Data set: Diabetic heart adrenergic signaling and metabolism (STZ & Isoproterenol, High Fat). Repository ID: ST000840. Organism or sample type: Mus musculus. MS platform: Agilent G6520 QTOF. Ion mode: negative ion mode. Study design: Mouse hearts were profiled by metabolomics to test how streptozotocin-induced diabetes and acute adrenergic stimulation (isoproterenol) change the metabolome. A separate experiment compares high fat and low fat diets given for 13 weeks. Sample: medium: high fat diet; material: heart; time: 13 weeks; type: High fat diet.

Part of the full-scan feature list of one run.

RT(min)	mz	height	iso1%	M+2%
2.29	700.572	4.3e3	-	-
2.29	661.464	2.5e3	-	-
2.29	688.570	2.5e3	56	-
2.29	779.534	1.2e3	-	-
2.29	695.480	1.0e3	-	-
2.29	824.956	1.0e3	-	-
2.30	807.962	2.8e3	-	-
2.30	581.330	2.3e3	-	-
2.30	751.533	2.1e3	-	-
2.30	1159.954	2.0e3	29	-
2.30	128.026	1.8e3	-	-
2.30	675.545	1.4e3	-	-
2.30	877.916	1.0e3	-	-
2.30	615.877	9.6e2	-	-
2.30	781.521	8.6e2	-	-
2.32	674.558	3.4e3	-	-
2.32	669.540	3.0e3	-	-
2.32	1031.201	2.4e3	79	56
2.32	757.524	1.2e3	-	-
2.32	698.558	1.1e3	-	-
2.32	615.870	9.4e2	-	-
2.32	697.573	8.8e2	-	-
2.34	1121.661	2.4e3	-	-
2.34	1123.659	1.6e3	-	-
2.34	280.029	1.5e3	-	-
2.34	637.185	1.4e3	-	-
2.34	323.060	1.2e3	-	-
2.34	662.470	1.0e3	-	-
2.34	618.515	9.5e2	-	-
2.34	824.946	9.1e2	-	-
2.34	889.929	8.9e2	-	-
2.35	841.936	3.9e3	27	-
2.35	670.552	3.6e3	-	-
2.35	635.184	2.5e3	-	-
2.35	1112.948	2.2e3	-	-
2.35	991.918	2.2e3	-	-
2.35	123.999	2.1e3	-	-
2.35	648.532	1.7e3	-	-
2.35	691.950	1.5e3	-	-
2.35	613.876	1.4e3	-	-
2.35	1009.969	1.4e3	-	-
2.35	515.132	1.3e3	-	-
2.35	745.895	9.7e2	-	-
2.35	423.300	9.1e2	-	-
2.35	465.185	8.5e2	-	-
2.37	1121.980	1.8e3	-	-
2.37	647.548	1.8e3	-	-
2.37	395.078	1.4e3	-	-
2.37	938.960	1.2e3	-	-
2.37	501.078	8.4e2	-	-
2.37	1034.203	8.1e2	-	-
2.39	367.227	4.5e3	-	-
2.39	355.094	4.0e3	-	-
2.39	519.089	2.3e3	-	-
2.39	357.093	2.1e3	-	-
2.39	278.159	1.8e3	-	-
2.39	421.207	1.5e3	-	-
2.40	331.249	4.0e3	-	-
2.40	786.499	3.4e3	53	-
2.40	514.284	3.0e3	-	-
2.40	791.515	2.9e3	-	-
2.40	848.547	2.4e3	38	-
2.40	146.073	1.7e3	-	-
2.40	205.025	1.4e3	-	-
2.40	836.514	1.2e3	-	-
2.40	606.550	1.1e3	-	-
2.42	1121.636	4.2e3	74	88
2.42	1125.638	4.0e3	-	-
2.42	253.204	3.6e3	-	-
2.42	331.252	3.3e3	-	-
2.42	484.236	2.5e3	-	-
2.42	476.294	2.4e3	-	-
2.42	271.089	2.4e3	-	-
2.42	227.188	2.3e3	-	-
2.42	1127.640	2.3e3	54	33
2.42	544.300	2.3e3	-	-
2.42	489.208	2.1e3	-	-
2.42	225.172	2.0e3	-	-
2.42	251.190	1.7e3	-	-
2.42	307.249	1.7e3	-	-
2.42	478.292	1.5e3	-	-
2.42	606.557	1.5e3	-	-
2.42	511.215	1.3e3	-	-
2.42	145.006	1.2e3	-	-
2.42	802.541	8.4e2	-	-
2.44	483.230	4.3e3	-	-
2.44	1097.615	4.3e3	66	-
2.44	513.206	3.7e3	-	-
2.44	542.302	3.7e3	-	-
2.44	460.237	3.6e3	-	-
2.44	574.296	3.2e3	-	-
2.44	550.292	3.2e3	-	-
2.44	1073.620	3.2e3	69	100
2.44	1004.564	3.1e3	53	-
2.44	299.244	3.1e3	-	-
2.44	520.316	3.1e3	-	-
2.44	952.533	2.7e3	63	-
2.44	978.543	2.2e3	47	-
2.44	990.550	2.1e3	-	-
2.44	1018.576	2.0e3	-	-
2.44	551.294	1.9e3	-	-
2.44	977.541	1.9e3	-	-
2.44	1000.538	1.7e3	-	-
2.44	1002.551	1.7e3	-	-
2.44	614.291	1.7e3	-	-
2.44	1100.627	1.6e3	-	-
2.44	289.045	1.6e3	-	-
2.44	981.570	1.5e3	84	-
2.44	465.108	1.4e3	-	-
2.44	187.076	1.4e3	-	-
2.44	994.581	1.3e3	-	-
2.44	145.004	1.0e3	-	-
2.44	517.214	9.3e2	-	-
2.44	967.563	8.6e2	-	-
2.44	995.597	8.3e2	-	-
2.45	461.247	4.3e3	-	-
2.45	1049.621	4.2e3	62	75
2.45	496.262	4.0e3	-	-
2.45	1101.649	4.0e3	70	-
2.45	518.300	3.9e3	-	-
2.45	472.307	3.6e3	-	-
2.45	498.322	3.6e3	-	-
2.45	928.534	3.5e3	57	-
2.45	608.352	3.1e3	34	-
2.45	479.281	2.9e3	-	-
2.45	570.323	2.7e3	-	-
2.45	954.549	2.5e3	46	-
2.45	957.567	2.3e3	-	-
2.45	970.581	2.0e3	66	-
2.45	972.592	1.8e3	46	-
2.45	942.552	1.7e3	59	-
2.45	564.325	1.6e3	-	-
2.45	820.567	1.6e3	60	-
2.45	944.563	1.5e3	67	-
2.45	636.320	1.4e3	-	-
2.45	503.274	1.2e3	-	-
2.45	448.264	1.1e3	-	-
2.45	325.258	1.0e3	-	-
2.47	271.213	4.3e3	22	-
2.47	1105.697	4.1e3	64	29
2.47	958.579	3.8e3	55	-
2.47	1025.597	3.4e3	61	56
2.47	267.183	3.3e3	-	-
2.47	468.229	3.3e3	37	-
2.47	930.551	3.3e3	50	-
2.47	356.086	2.6e3	-	-
2.47	974.612	2.5e3	74	-
2.47	918.552	2.4e3	44	-
2.47	224.058	2.4e3	-	-
2.47	124.993	2.0e3	-	-
2.47	125.025	1.8e3	-	-
2.47	423.235	1.7e3	-	-
2.47	526.291	9.4e2	-	-
2.49	590.287	4.3e3	36	-
2.49	180.009	4.2e3	-	-
2.49	243.184	4.1e3	-	-
2.49	239.152	3.2e3	-	-
2.49	492.288	3.1e3	44	-
2.49	610.379	2.5e3	44	-
2.49	202.097	2.3e3	-	-
2.49	444.277	2.0e3	-	-
2.49	451.257	1.3e3	-	-
2.49	442.261	1.1e3	-	-
2.50	431.200	3.2e3	22	-
2.50	296.068	3.1e3	-	-
2.50	332.043	2.5e3	-	-
2.50	634.357	2.1e3	-	-
2.50	619.319	2.1e3	-	-
2.50	467.175	2.0e3	-	-
2.50	418.261	1.6e3	-	-
2.50	78.952	9.0e2	-	-
2.52	215.154	4.4e3	-	-
2.52	495.204	2.6e3	-	-
2.52	616.276	2.4e3	-	-
2.52	493.193	1.8e3	-	-
2.52	521.224	1.6e3	-	-
2.52	394.217	9.3e2	-	-
2.54	588.237	1.6e3	-	-
2.55	581.937	9.7e2	-	-
2.57	263.031	2.3e3	-	-
2.57	132.991	8.1e2	-	-
2.59	637.184	9.9e2	-	-
2.59	366.187	9.8e2	-	-
2.59	390.234	9.7e2	-	-
2.59	480.949	9.4e2	-	-
2.60	154.938	1.7e3	-	-
2.60	628.304	1.2e3	-	-
2.60	894.912	8.8e2	-	-
2.62	227.055	1.2e3	-	-
2.64	116.955	1.2e3	-	-
2.64	744.515	8.6e2	-	-
2.65	832.480	2.2e3	52	74
2.65	498.909	1.1e3	-	-
2.65	794.918	1.1e3	-	-
2.67	172.948	1.9e3	-	-
2.67	430.953	8.7e2	-	-
2.67	828.475	8.4e2	-	-
2.68	824.488	2.2e3	49	-
2.68	465.113	9.5e2	-	-
2.68	852.479	9.4e2	-	-
